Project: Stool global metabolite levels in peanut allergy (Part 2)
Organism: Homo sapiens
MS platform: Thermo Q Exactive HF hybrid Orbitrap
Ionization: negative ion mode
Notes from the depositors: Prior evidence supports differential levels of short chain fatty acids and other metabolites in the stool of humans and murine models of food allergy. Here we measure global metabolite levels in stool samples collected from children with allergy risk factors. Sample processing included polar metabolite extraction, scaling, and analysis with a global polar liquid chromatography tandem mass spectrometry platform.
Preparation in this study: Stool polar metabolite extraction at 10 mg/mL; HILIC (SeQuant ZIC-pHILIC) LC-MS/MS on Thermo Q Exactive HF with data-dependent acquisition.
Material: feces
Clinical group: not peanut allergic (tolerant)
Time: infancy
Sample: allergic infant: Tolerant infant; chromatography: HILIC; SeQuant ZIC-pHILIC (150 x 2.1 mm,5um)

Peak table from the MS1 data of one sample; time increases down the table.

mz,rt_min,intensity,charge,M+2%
214.096,9.42,4.6e4,-,-
259.604,9.42,4.1e4,-,-
120.069,9.45,1.9e5,-,-
429.199,9.45,8.5e4,-,-
95.979,9.45,6.9e4,-,-
246.044,9.45,6.3e4,-,-
346.162,9.47,1.2e5,1,-
209.066,9.47,1.1e5,-,-
144.030,9.47,1.0e5,-,-
159.041,9.47,9.1e4,-,-
305.107,9.47,5.4e4,-,-
161.056,9.47,4.9e4,-,-
203.092,9.49,2.1e5,1,-
392.087,9.49,1.7e5,-,-
207.033,9.49,1.0e5,-,-
132.029,9.49,8.3e4,-,-
274.093,9.49,7.2e4,-,-
330.047,9.49,6.2e4,-,-
180.022,9.49,5.7e4,-,-
103.998,9.49,4.6e4,-,-
123.901,9.49,4.6e4,-,-
333.141,9.49,4.0e4,-,-
200.056,9.51,7.0e4,-,-
200.067,9.51,4.9e4,-,-
205.083,9.54,2.1e5,-,-
180.110,9.54,8.8e4,-,-
569.115,9.54,8.0e4,-,-
327.130,9.54,7.7e4,-,-
285.109,9.54,6.5e4,-,-
243.124,9.54,6.0e4,-,-
160.061,9.54,5.8e4,-,-
387.060,9.54,5.0e4,-,-
129.055,9.54,4.7e4,-,-
113.024,9.54,4.5e4,-,-
117.019,9.54,4.3e4,-,-
392.131,9.54,4.1e4,-,-
221.066,9.56,1.0e5,-,-
246.109,9.56,9.6e4,1,-
253.119,9.56,7.4e4,-,-
303.120,9.56,6.7e4,-,-
